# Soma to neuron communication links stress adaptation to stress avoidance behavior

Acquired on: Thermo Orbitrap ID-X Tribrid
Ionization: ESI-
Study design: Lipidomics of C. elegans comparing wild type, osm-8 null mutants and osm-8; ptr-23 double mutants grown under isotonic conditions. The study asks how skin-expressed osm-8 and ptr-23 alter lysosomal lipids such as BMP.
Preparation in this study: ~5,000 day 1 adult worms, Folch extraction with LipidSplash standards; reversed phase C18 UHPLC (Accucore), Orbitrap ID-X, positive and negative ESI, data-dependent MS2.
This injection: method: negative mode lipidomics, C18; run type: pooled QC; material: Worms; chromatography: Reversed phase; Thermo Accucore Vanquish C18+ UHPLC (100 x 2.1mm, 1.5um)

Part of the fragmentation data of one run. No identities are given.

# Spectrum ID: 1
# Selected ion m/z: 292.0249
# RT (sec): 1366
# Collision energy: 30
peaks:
249.728, 16
248.202, 53
203.793, 15
193.160, 27
144.931, 19
69.103, 16
61.988, 100
59.014, 34

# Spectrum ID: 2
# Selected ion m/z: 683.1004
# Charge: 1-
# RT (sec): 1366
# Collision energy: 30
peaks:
565.321, 68
264.385, 65
207.566, 100
195.357, 69
95.681, 68
77.046, 63

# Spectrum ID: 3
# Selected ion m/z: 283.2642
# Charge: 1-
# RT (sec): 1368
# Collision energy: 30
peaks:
283.347, 1
283.264, 100
283.183, 1

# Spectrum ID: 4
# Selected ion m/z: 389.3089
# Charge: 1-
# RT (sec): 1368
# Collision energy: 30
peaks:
59.014, 100

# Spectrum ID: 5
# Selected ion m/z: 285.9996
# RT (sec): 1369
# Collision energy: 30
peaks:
144.122, 9
122.034, 9
121.030, 13
59.014, 100

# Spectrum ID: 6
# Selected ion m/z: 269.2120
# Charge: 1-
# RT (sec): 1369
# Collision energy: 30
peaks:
269.212, 100
59.014, 15

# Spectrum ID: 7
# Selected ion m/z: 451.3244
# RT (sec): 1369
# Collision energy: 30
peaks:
217.507, 9
195.758, 11
121.030, 100
110.963, 9
100.272, 9
61.988, 13

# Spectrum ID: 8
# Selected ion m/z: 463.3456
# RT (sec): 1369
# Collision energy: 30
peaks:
435.505, 15
283.265, 100
211.002, 14
130.874, 15
59.014, 43

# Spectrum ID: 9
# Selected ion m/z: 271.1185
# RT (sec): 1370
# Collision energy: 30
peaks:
271.119, 100
147.765, 57
139.687, 51
137.660, 52
84.374, 56
81.852, 53
73.039, 54
59.862, 54

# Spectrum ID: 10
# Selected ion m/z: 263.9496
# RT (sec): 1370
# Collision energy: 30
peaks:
143.244, 100
77.188, 85
69.041, 81

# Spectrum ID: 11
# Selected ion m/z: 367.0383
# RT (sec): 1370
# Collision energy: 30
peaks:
284.268, 26
203.033, 58
143.057, 13
141.016, 16
121.029, 100
96.117, 16
57.926, 13

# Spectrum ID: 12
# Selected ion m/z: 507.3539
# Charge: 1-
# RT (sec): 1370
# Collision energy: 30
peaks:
364.829, 29
243.129, 34
211.036, 31
146.967, 29
59.014, 100

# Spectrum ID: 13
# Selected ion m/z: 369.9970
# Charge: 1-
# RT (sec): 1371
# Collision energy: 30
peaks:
227.973, 38
146.183, 28
141.017, 62
99.009, 69
77.977, 30
61.988, 36
59.014, 100

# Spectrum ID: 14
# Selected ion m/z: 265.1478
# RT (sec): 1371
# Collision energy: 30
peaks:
265.146, 26
215.696, 11
121.029, 100
98.818, 11
90.344, 10
79.814, 11
79.541, 13
70.318, 13
61.988, 14

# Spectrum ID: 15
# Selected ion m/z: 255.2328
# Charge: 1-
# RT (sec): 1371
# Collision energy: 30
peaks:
255.304, 1
255.233, 100
255.205, 3
255.162, 1

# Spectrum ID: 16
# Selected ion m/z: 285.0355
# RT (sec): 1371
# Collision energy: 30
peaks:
203.033, 30
121.029, 100
59.014, 42

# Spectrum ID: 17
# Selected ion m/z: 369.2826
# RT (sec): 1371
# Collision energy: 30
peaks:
369.283, 100
287.994, 20
99.009, 38
64.929, 16
63.915, 16
61.988, 28
59.014, 44

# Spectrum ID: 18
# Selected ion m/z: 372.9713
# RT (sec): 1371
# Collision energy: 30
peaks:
143.991, 30
142.926, 15
127.001, 19
61.988, 100
59.014, 28

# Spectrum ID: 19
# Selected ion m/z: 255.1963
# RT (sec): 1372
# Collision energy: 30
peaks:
255.304, 1
255.233, 100
255.162, 1

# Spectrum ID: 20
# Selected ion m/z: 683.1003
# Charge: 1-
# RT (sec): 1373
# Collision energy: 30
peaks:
518.146, 87
333.858, 87
183.408, 100
89.668, 91

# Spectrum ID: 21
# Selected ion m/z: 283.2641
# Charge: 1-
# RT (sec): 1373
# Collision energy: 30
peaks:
283.346, 1
283.329, 1
283.264, 100
283.183, 1

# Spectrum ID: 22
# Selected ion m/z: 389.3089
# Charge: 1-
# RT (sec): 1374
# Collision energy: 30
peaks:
59.014, 100

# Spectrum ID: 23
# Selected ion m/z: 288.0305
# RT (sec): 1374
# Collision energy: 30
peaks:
228.980, 4
227.973, 15
203.973, 11
185.962, 5
59.014, 100

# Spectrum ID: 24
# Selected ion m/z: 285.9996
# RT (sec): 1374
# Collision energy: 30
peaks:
225.978, 23
201.979, 17
121.029, 16
59.014, 100

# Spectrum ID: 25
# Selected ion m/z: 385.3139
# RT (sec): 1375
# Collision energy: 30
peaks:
385.315, 77
369.285, 100
320.515, 46
312.449, 54
288.985, 45
151.798, 48
98.292, 62
52.502, 60

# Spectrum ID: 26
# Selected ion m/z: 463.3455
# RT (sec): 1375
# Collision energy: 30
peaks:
283.264, 100
114.970, 13
61.989, 14
59.014, 30

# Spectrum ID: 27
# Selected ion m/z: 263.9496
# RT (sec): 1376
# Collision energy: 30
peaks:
227.308, 100
55.972, 88
54.614, 92

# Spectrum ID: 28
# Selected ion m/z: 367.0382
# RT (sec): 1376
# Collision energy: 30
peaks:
284.268, 17
203.034, 39
136.574, 10
121.030, 100
103.174, 11
85.692, 10
76.780, 9
57.412, 10

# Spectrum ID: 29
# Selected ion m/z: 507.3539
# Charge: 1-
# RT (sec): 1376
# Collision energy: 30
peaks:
447.334, 33
405.290, 28
390.124, 22
59.014, 100

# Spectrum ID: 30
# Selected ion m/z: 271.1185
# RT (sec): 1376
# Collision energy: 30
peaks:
131.150, 82
95.950, 97
84.918, 100
